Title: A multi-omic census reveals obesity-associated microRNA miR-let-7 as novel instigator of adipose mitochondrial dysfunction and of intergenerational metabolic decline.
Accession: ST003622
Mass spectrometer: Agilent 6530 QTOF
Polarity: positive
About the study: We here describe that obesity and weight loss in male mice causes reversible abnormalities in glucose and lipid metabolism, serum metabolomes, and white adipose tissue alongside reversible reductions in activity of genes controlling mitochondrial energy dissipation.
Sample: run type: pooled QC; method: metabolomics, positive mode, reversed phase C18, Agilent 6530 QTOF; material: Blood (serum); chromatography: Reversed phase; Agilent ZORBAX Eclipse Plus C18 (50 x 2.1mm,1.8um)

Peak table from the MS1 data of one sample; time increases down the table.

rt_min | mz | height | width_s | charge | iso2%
7.06 | 415.254 | 6.4e2 | 14 | - | -
7.10 | 678.470 | 1.3e3 | 26 | - | -
7.10 | 288.182 | 1.1e3 | 50 | - | -
7.10 | 998.695 | 1.1e3 | 47 | - | -
7.10 | 389.244 | 8.9e2 | 21 | - | -
7.14 | 702.498 | 1.1e3 | 12 | - | -
7.14 | 1013.668 | 1.0e3 | 85 | - | -
7.14 | 194.148 | 1.0e3 | 50 | - | -
7.14 | 521.330 | 9.1e2 | 17 | - | -
7.14 | 118.119 | 9.0e2 | 57 | - | -
7.14 | 663.442 | 9.0e2 | 14 | - | -
7.14 | 356.351 | 8.8e2 | 24 | - | -
7.14 | 595.374 | 7.9e2 | 19 | - | -
7.14 | 1000.714 | 7.1e2 | 21 | - | -
7.14 | 560.375 | 6.5e2 | 26 | - | -
7.14 | 993.737 | 6.4e2 | 19 | - | -
7.14 | 102.240 | 5.7e2 | 21 | - | -
7.14 | 127.077 | 5.6e2 | 14 | - | -
7.18 | 195.125 | 1.7e3 | 12 | - | -
7.18 | 104.038 | 1.2e3 | 61 | - | -
7.18 | 200.237 | 1.0e3 | 50 | - | -
7.18 | 228.132 | 8.9e2 | 19 | - | -
7.18 | 499.337 | 8.7e2 | 17 | - | -
7.18 | 452.204 | 7.1e2 | 26 | - | -
7.22 | 509.291 | 1.4e3 | 47 | - | -
7.22 | 460.278 | 8.7e2 | 19 | - | -
7.26 | 106.084 | 1.1e3 | 42 | - | -
7.26 | 140.995 | 1.0e3 | 24 | - | -
7.26 | 435.337 | 9.6e2 | 17 | - | -
7.26 | 101.965 | 8.4e2 | 31 | - | -
7.26 | 424.344 | 7.7e2 | 14 | - | -
7.30 | 116.106 | 1.6e3 | 99 | - | -
7.30 | 213.117 | 7.9e2 | 19 | - | -
7.30 | 115.081 | 7.8e2 | 40 | - | -
7.34 | 108.080 | 1.1e3 | 92 | - | -
7.34 | 251.185 | 5.9e2 | 12 | - | -
7.38 | 978.606 | 1.7e3 | 14 | - | -
7.38 | 716.123 | 1.4e3 | 83 | - | -
7.38 | 760.575 | 9.8e2 | 38 | - | -
7.38 | 106.954 | 8.8e2 | 68 | - | -
7.38 | 1014.679 | 8.1e2 | 35 | - | -
7.42 | 298.346 | 1.7e3 | 57 | - | -
7.42 | 570.592 | 1.5e3 | 12 | - | -
7.42 | 297.244 | 1.3e3 | 14 | - | -
7.42 | 309.131 | 1.3e3 | 59 | - | -
7.42 | 468.412 | 1.1e3 | 12 | - | -
7.42 | 387.245 | 1.0e3 | 21 | - | -
7.42 | 340.272 | 9.5e2 | 26 | - | -
7.42 | 614.441 | 8.3e2 | 31 | - | -
7.42 | 270.308 | 8.2e2 | 17 | - | -
7.42 | 558.405 | 8.0e2 | 28 | - | -
7.46 | 482.376 | 1.3e3 | 14 | - | -
7.46 | 500.370 | 9.5e2 | 28 | - | -
7.46 | 353.339 | 9.1e2 | 57 | - | -
7.46 | 304.176 | 8.5e2 | 31 | - | -
7.46 | 561.353 | 7.8e2 | 26 | - | -
7.46 | 344.222 | 6.4e2 | 28 | - | -
7.46 | 873.618 | 6.3e2 | 14 | - | -
7.50 | 418.302 | 1.3e3 | 61 | - | -
7.50 | 431.280 | 9.2e2 | 12 | - | -
7.50 | 794.516 | 5.8e2 | 14 | - | -
7.54 | 274.272 | 1.4e3 | 35 | - | -
7.54 | 725.517 | 1.4e3 | 21 | - | -
7.54 | 747.535 | 1.3e3 | 14 | 2 | -
7.54 | 147.111 | 1.0e3 | 35 | - | -
7.54 | 104.038 | 9.1e2 | 19 | - | -
7.54 | 270.976 | 8.9e2 | 19 | - | -
7.54 | 485.331 | 7.9e2 | 19 | - | -
7.54 | 359.204 | 7.6e2 | 17 | - | -
7.54 | 978.754 | 7.3e2 | 45 | - | -
7.54 | 440.325 | 6.0e2 | 24 | - | -
7.54 | 530.347 | 5.4e2 | 33 | - | -
7.58 | 200.236 | 1.4e3 | 31 | - | -
7.58 | 389.237 | 1.3e3 | 24 | - | -
7.58 | 556.427 | 8.3e2 | 17 | - | -
7.58 | 256.186 | 7.3e2 | 14 | - | -
7.58 | 760.567 | 7.2e2 | 19 | - | -
7.58 | 927.722 | 6.0e2 | 17 | - | -
7.61 | 271.153 | 1.6e3 | 54 | - | -
7.61 | 331.208 | 1.5e3 | 45 | - | -
7.61 | 471.279 | 1.1e3 | 12 | - | -
7.61 | 256.179 | 8.6e2 | 24 | - | -
7.61 | 581.312 | 6.3e2 | 17 | - | -
7.65 | 329.195 | 1.4e3 | 31 | - | -
7.65 | 486.191 | 1.1e3 | 14 | - | -
7.65 | 501.364 | 6.6e2 | 14 | - | -
7.65 | 373.218 | 6.6e2 | 24 | - | -
7.65 | 526.413 | 6.5e2 | 19 | - | -
7.65 | 957.680 | 6.4e2 | 33 | - | -
7.69 | 712.440 | 1.7e3 | 12 | - | -
7.69 | 703.505 | 1.5e3 | 19 | - | -
7.69 | 284.327 | 1.5e3 | 28 | - | -
7.69 | 780.542 | 1.3e3 | 21 | - | -
7.69 | 726.018 | 9.2e2 | 17 | - | -
7.69 | 140.993 | 7.6e2 | 17 | - | -
7.69 | 102.238 | 7.3e2 | 31 | - | -
7.69 | 104.066 | 6.5e2 | 21 | - | -
7.73 | 736.514 | 1.4e3 | 24 | - | -
7.73 | 686.446 | 9.2e2 | 35 | - | -
7.73 | 378.249 | 5.3e2 | 24 | - | -
